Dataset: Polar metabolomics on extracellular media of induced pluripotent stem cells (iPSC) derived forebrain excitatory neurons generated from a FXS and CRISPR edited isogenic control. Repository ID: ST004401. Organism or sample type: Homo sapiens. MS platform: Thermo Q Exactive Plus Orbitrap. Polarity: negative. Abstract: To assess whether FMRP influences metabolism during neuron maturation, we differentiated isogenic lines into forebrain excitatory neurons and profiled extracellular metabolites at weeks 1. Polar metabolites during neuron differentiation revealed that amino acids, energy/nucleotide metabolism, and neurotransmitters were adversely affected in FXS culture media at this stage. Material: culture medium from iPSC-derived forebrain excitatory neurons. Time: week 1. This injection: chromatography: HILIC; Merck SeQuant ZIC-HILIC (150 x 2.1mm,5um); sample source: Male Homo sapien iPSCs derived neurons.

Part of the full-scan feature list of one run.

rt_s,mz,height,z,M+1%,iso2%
639,134.035,4.8e5,-,-,-
639,136.051,4.6e5,1,6,-
639,133.051,4.2e5,-,-,-
639,92.024,4.2e5,-,-,-
639,130.040,4.1e5,1,8,11
639,90.008,4.1e5,-,-,-
639,90.970,3.4e5,-,-,-
639,147.067,3.4e5,-,-,-
639,105.045,3.3e5,-,-,-
641,132.056,1.2e6,-,-,-
644,166.053,5.0e5,-,-,-
644,134.046,3.2e5,-,-,-
647,109.039,9.2e5,-,-,-
648,76.969,4.7e5,-,-,-
654,96.959,1.6e6,-,-,-
657,109.039,1.2e6,-,-,-
657,83.024,7.4e5,1,3,-
657,148.051,5.7e5,-,-,-
657,89.023,5.4e5,-,-,-
657,120.056,4.2e5,-,-,-
657,92.024,4.2e5,-,-,-
657,118.941,3.5e5,-,-,-
657,254.991,5.8e5,1,9,-
661,174.937,9.7e5,-,-,-
663,216.909,1.2e6,-,-,-
663,97.958,3.0e5,-,-,-
664,96.959,3.7e7,1,0,5
664,194.927,1.0e7,1,0,9
666,126.935,3.0e5,-,-,-
666,336.859,2.9e5,-,-,-
669,76.969,3.9e5,-,-,-
670,96.959,2.7e7,-,-,-
677,76.969,4.5e5,-,-,-
679,94.979,2.0e6,-,-,-
679,89.023,6.1e5,-,-,-
683,89.023,5.5e5,-,-,-
686,120.056,2.9e5,-,-,-
689,91.029,4.2e5,-,-,-
689,90.008,4.2e5,-,-,-
689,92.024,4.1e5,-,-,-
693,109.039,1.1e6,-,-,-
693,148.051,6.1e5,-,-,-
693,118.040,5.8e5,-,-,-
693,91.029,5.4e5,-,-,-
693,136.051,4.5e5,-,-,-
693,105.045,3.4e5,-,-,-
695,120.056,4.9e5,-,-,-
702,109.039,8.7e5,-,-,-
704,91.029,4.4e5,-,-,-
705,166.053,5.0e5,-,-,-
711,90.008,3.0e5,-,-,-
714,89.023,5.0e5,-,-,-
718,148.051,3.3e5,-,-,-
720,109.039,6.1e5,-,-,-
721,130.086,2.1e6,-,-,-
722,240.871,3.9e5,-,-,-
724,91.029,4.5e5,-,-,-
724,238.870,2.7e5,-,-,-
725,148.051,4.5e5,-,-,-
730,109.039,8.8e5,-,-,-
736,166.053,5.2e5,-,-,-
741,109.039,9.2e5,-,-,-
749,118.040,4.7e5,-,-,-
750,170.942,3.0e5,-,-,-
754,109.039,1.0e6,-,-,-
757,91.029,5.6e5,-,-,-
757,90.008,4.0e5,-,-,-
762,313.186,3.2e5,1,15,1
763,145.097,3.8e6,1,7,-
763,109.039,1.2e6,-,-,-
763,136.051,5.2e5,-,-,-
765,89.023,5.7e5,-,-,-
765,154.061,5.0e5,1,8,-
766,126.935,3.0e5,-,-,-
769,134.046,3.4e5,1,8,-
779,166.053,4.3e5,-,-,-
782,93.033,4.7e5,-,-,-
785,109.039,1.4e6,-,-,-
785,136.050,5.7e5,-,-,-
785,89.023,5.2e5,-,-,-
795,131.081,1.1e6,1,5,-
796,173.104,3.9e6,1,7,-
798,195.086,3.2e5,-,-,-
801,106.040,5.5e6,1,6,3
801,107.035,3.4e6,1,4,-
801,109.039,1.6e6,1,6,-
801,132.056,1.6e6,1,7,-
801,145.051,1.5e6,1,7,-
801,131.035,1.1e6,1,6,20
801,83.024,1.1e6,-,-,-
801,122.035,9.0e5,-,-,-
801,91.029,8.5e5,1,7,-
801,148.051,8.4e5,1,9,-
801,136.051,7.6e5,-,-,-
801,134.035,7.1e5,1,7,4
801,121.051,6.9e5,-,-,-
801,163.062,6.6e5,1,10,-
801,118.040,6.3e5,1,6,-
801,92.024,6.1e5,-,-,-
801,133.051,6.0e5,-,-,-
